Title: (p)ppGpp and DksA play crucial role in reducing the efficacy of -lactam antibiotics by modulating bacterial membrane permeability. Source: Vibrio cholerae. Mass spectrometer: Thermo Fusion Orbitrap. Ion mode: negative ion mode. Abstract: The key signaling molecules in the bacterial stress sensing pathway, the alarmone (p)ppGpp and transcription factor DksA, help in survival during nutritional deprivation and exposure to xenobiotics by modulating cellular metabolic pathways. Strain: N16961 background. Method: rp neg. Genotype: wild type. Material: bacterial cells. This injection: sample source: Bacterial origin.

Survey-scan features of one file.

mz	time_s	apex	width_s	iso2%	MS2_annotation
269.0669	361	3.8e4	7	-
183.0662	362	9.5e4	18	-	C9H11O4-
119.9468	362	5.6e4	30	-
784.1504	364	1.4e5	7	-
366.1648	366	5.2e4	7	-
344.1829	368	4.5e5	7	-	C15H26N3O6-
132.8677	368	4.0e4	11	-
122.0246	370	4.5e4	34	-
129.0556	373	7.7e5	7	-
197.0431	373	4.5e4	9	-
132.8677	373	3.6e4	14	-
119.9468	377	6.3e4	12	-
165.0192	377	5.7e4	7	-
93.0077	377	5.4e4	11	-
122.0246	384	4.5e4	34	-
132.8677	387	4.1e4	18	-
87.0086	391	7.3e4	80	-
121.0293	391	5.0e4	11	-
455.0976	396	4.0e5	9	2	flavin mononucleotide, C17H21N4O9P [M-H]-
243.1716	403	5.8e4	5	-
91.0035	410	5.6e6	618	-
206.9727	424	5.3e4	44	-
401.2407	430	1.4e5	7	-
421.1368	430	8.0e4	7	-	C18H21N4O8-
384.2506	430	6.6e4	7	-
374.2218	430	6.3e4	7	-
93.0077	430	5.9e4	34	-
375.1313	430	3.6e4	7	-
358.1986	433	6.4e5	7	2	C16H28N3O6-
380.1805	433	6.3e4	7	-
172.0979	435	4.6e4	9	-
131.0712	437	9.6e4	9	-
87.0086	451	6.9e4	123	-
165.0556	453	1.3e5	7	-	3-phenyllactic acid, C9H10O3 [M-H]-
146.9658	458	1.2e6	324	-
93.0077	462	5.4e4	178	-
173.0819	467	1.5e5	7	-
514.3248	469	1.4e5	5	-
497.3347	469	5.4e4	5	-
487.3060	469	4.9e4	5	-
244.9855	470	1.1e5	34	-
180.9893	470	5.7e4	39	-
191.9462	470	4.6e4	298	-
171.0662	476	9.9e4	9	-
326.9035	483	3.7e4	298	-
291.0075	485	1.2e5	59	-
485.2044	486	1.5e5	7	-	C24H29N4O7-
276.9918	488	1.6e5	46	-	C6H4F6NaO4-
343.1400	488	9.0e4	9	-	C16H23O8-
192.9894	488	4.7e4	50	-
627.4092	488	4.4e4	5	-
261.1345	488	3.9e4	11	-	C12H21O6-
137.0243	490	4.4e5	7	-
222.0020	490	1.5e5	5	-
231.0062	494	5.6e4	20	-
212.9956	494	5.6e4	27	-
218.9862	494	4.5e4	20	-
305.0231	497	3.8e4	67	-
262.9761	501	5.5e4	11	-
394.8910	501	4.0e4	296	-
187.0975	502	5.5e5	7	-	C9H15O4-
247.0012	502	1.5e5	21	6
228.9906	502	1.1e5	16	-
209.0795	502	6.6e4	7	-	C9H14NaO4-
241.0106	502	6.1e4	34	-
293.0068	502	3.9e4	23	-
245.0018	504	7.0e4	27	-
145.0869	504	4.8e4	7	-
209.0043	504	4.3e4	23	-	C5H3F6O2-
224.9957	504	3.8e4	36	-
323.0137	513	9.2e4	62	-
308.9980	515	2.2e5	36	-	C7H5F7NaO4-
279.0073	515	7.5e4	20	-
337.0294	515	4.4e4	57	-
306.9824	515	4.1e4	9	-
230.9862	517	7.9e4	16	-
294.9824	520	2.1e5	11	-
262.9923	522	9.8e4	20	-
368.9993	522	5.7e4	46	-
232.9855	522	4.2e4	12	-
336.9932	522	3.8e4	59	-
264.9918	524	5.1e5	11	3
351.0088	524	4.5e4	53	-
296.9979	525	1.9e5	11	-
341.0042	525	1.6e5	48	13
201.1132	525	1.1e5	7	-
355.0199	525	8.9e4	59	-
238.9950	525	6.5e4	18	-
309.1016	525	5.8e4	5	-
310.9974	527	8.8e4	14	-
248.9967	527	6.3e4	14	-
327.9874	527	4.5e4	11	-
144.9917	527	3.9e4	102	-
373.0105	529	1.6e5	46	-
246.9812	529	1.3e5	12	-
119.9468	529	8.4e4	185	-
289.0080	529	3.6e4	55	-
358.9949	531	1.7e5	36	-
387.0261	531	6.9e4	50	-
312.9730	531	4.9e4	9	-
